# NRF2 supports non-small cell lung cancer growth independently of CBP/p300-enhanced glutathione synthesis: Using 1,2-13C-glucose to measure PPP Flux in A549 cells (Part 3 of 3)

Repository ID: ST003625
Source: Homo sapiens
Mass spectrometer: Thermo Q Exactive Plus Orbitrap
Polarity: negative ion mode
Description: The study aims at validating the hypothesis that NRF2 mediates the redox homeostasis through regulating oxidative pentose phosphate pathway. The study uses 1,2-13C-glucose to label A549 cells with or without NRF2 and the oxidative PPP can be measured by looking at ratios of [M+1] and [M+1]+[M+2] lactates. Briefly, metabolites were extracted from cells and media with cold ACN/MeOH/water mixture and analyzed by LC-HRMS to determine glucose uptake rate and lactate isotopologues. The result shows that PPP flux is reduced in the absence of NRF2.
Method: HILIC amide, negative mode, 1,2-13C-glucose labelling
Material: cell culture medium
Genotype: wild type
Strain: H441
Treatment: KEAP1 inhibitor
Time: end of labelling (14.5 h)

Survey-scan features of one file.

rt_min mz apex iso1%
1.31 113.034 8.5e4 -
1.31 132.922 1.3e5 -
1.31 99.019 9.7e4 -
1.31 174.954 9.0e4 -
1.31 137.986 8.7e4 -
1.31 119.946 3.1e5 -
1.32 145.050 1.8e5 -
1.32 157.050 1.4e5 -
1.32 209.934 1.3e5 -
1.33 78.918 1.0e6 -
1.33 97.039 1.6e5 -
1.33 116.971 1.3e5 -
1.33 113.060 7.9e4 -
1.33 135.044 7.2e4 -
1.34 122.032 1.3e5 -
1.34 176.817 7.8e4 -
1.35 127.000 9.0e5 -
1.35 257.733 1.1e5 -
1.35 119.016 1.1e6 -
1.35 135.970 1.1e6 -
1.35 248.847 5.3e5 -
1.35 268.740 1.4e5 -
1.35 346.962 9.0e4 -
1.35 296.929 8.4e4 -
1.35 140.918 8.0e4 -
1.35 254.882 4.4e5 -
1.35 348.960 1.1e5 -
1.35 303.887 7.3e4 -
1.36 163.896 5.4e5 -
1.36 60.001 1.5e5 -
1.36 330.862 1.0e5 -
1.36 169.849 9.2e4 -
1.36 332.859 9.0e4 -
1.36 392.819 8.8e4 -
1.36 301.889 8.3e4 -
1.36 264.742 7.8e4 -
1.36 165.894 5.1e5 -
1.36 178.843 1.3e5 -
1.36 146.907 1.2e5 -
1.37 252.884 4.0e5 -
1.37 180.841 1.5e5 -
1.37 142.916 9.7e4 -
1.37 215.824 2.3e5 -
1.37 259.731 1.6e5 -
1.37 178.814 8.3e4 -
1.37 270.738 7.3e4 -
1.37 218.951 7.2e4 -
1.38 130.991 9.2e5 -
1.38 266.741 1.7e5 -
1.38 222.765 7.9e4 -
1.38 390.821 7.8e4 -
1.38 370.916 7.3e4 -
1.38 122.071 7.1e4 -
1.38 213.825 2.9e5 -
1.38 211.826 2.5e5 -
1.38 215.781 1.0e5 -
1.38 211.786 8.5e4 -
1.38 299.259 7.3e4 -
1.38 135.970 1.1e6 -
1.38 213.784 1.6e5 -
1.39 119.016 1.1e6 -
1.39 61.988 2.0e5 -
1.39 127.000 9.8e5 -
1.39 179.037 8.2e5 -
1.39 434.797 1.5e5 -
1.40 248.984 7.6e5 -
1.40 62.003 1.3e5 -
1.40 398.034 1.1e5 -
1.40 436.796 2.7e5 -
1.40 248.842 2.5e5 -
1.40 122.023 9.9e4 -
1.40 337.236 8.6e4 -
1.41 95.024 1.9e5 -
1.41 438.794 1.3e5 -
1.41 95.979 8.8e4 -
1.41 137.939 7.8e4 -
1.41 157.122 4.4e5 -
1.41 82.029 1.8e5 -
1.42 168.998 1.1e5 -
1.42 248.986 7.9e5 -
1.43 92.024 1.5e5 -
1.43 117.927 6.9e5 -
1.43 135.970 1.1e6 -
1.43 72.992 4.1e5 -
1.43 248.952 1.6e5 -
1.43 292.946 8.1e4 -
1.44 249.970 8.1e5 -
1.44 142.019 3.3e5 -
1.45 116.971 1.3e5 -
1.46 249.100 5.7e5 -
1.46 227.092 9.4e4 -
1.46 111.080 9.0e4 -
1.46 305.023 7.8e4 -
1.46 200.023 7.3e4 -
1.46 214.108 7.1e4 -
1.46 248.956 3.1e5 -
1.46 145.086 8.9e4 -
1.46 112.998 7.5e4 -
1.47 125.042 1.4e5 -
1.47 157.970 7.6e4 -
1.48 119.016 1.1e6 -
1.48 127.000 1.0e6 -
1.49 101.034 1.3e5 -
1.49 229.020 1.1e5 -
1.49 299.259 7.5e4 -
1.50 135.970 1.1e6 -
1.50 180.041 9.1e4 -
1.50 157.122 4.1e5 14
1.50 146.907 1.4e5 -
1.50 349.251 5.4e5 25
1.51 248.846 5.5e5 -
1.51 168.998 3.6e5 -
1.51 150.988 7.6e4 -
1.51 266.078 7.1e4 -
1.51 127.000 9.8e5 -
1.51 192.883 1.2e5 -
1.52 298.060 8.3e4 -
1.54 248.960 7.9e5 -
1.54 109.039 3.9e5 -
1.54 155.070 3.8e5 -
1.54 100.003 2.4e5 -
1.54 116.971 1.3e5 -
1.54 248.998 1.2e5 -
1.54 228.160 1.1e5 -
1.54 229.050 8.5e4 -
1.54 562.874 7.5e4 -
1.55 119.016 1.0e6 -
1.55 371.255 2.4e5 30
1.55 267.047 2.0e5 -
1.55 434.251 1.7e5 -
1.55 249.100 5.6e5 -
1.55 210.025 1.7e5 -
1.55 315.928 7.2e4 -
1.56 168.998 2.2e5 -
1.56 111.080 1.1e5 -
1.56 137.024 9.2e4 -
1.56 185.003 1.2e5 -
1.56 193.035 9.4e4 -
1.56 267.233 7.4e4 -
1.57 117.927 6.0e5 -
1.57 207.050 2.9e5 16
1.57 248.944 9.6e4 -
1.57 183.006 2.7e5 -
1.58 157.086 2.5e5 -
1.59 147.029 2.2e5 -
1.59 240.028 7.9e4 -
1.59 129.018 2.0e5 -
1.59 268.094 7.1e4 -
1.60 177.040 2.2e5 -
1.60 131.070 1.1e5 -
1.61 127.000 1.0e6 -
1.61 90.018 1.1e6 -
1.61 135.970 1.1e6 -
1.61 248.845 5.3e5 -
1.61 75.007 3.9e5 -
1.61 266.078 7.6e4 -
1.61 209.045 2.7e5 -
1.61 149.993 2.3e5 -
1.61 240.036 1.8e5 -
1.61 146.907 1.5e5 -
1.61 237.061 1.0e5 -
1.62 173.117 1.3e5 -
1.62 95.980 9.9e4 -
1.63 179.037 7.8e5 -
1.63 87.007 6.7e5 -
1.63 134.046 1.7e5 -
1.63 175.107 1.0e5 -
1.63 213.982 2.0e5 -
1.63 111.019 1.8e5 -
1.64 117.018 1.5e5 -
1.64 131.034 1.2e5 -
1.65 87.007 1.2e6 -
1.65 325.311 7.9e4 -
1.65 305.010 7.5e4 -
1.66 147.976 7.4e4 -
1.66 248.850 3.1e5 -
1.67 118.055 1.3e5 -
1.67 241.108 1.1e5 -
1.67 263.984 7.6e4 -
1.67 89.014 1.1e6 4
1.67 270.074 1.9e5 -
1.67 248.994 1.8e5 -
1.67 184.084 1.5e5 -
1.67 128.034 9.4e4 -
1.68 239.068 2.2e5 -
1.68 174.996 2.0e5 -
1.68 214.144 1.3e5 -
1.68 102.027 8.2e4 -
1.68 215.023 1.1e6 -
1.68 124.000 2.3e5 -
1.69 87.007 1.3e6 -
1.69 179.037 8.4e5 -
1.69 71.013 2.5e5 -
1.69 203.026 9.7e4 -
1.69 119.016 1.0e6 -
1.69 132.037 7.7e5 -
1.69 220.061 1.7e5 -
1.69 185.081 8.8e4 -
1.69 116.971 7.4e4 -
1.70 381.882 5.2e5 -
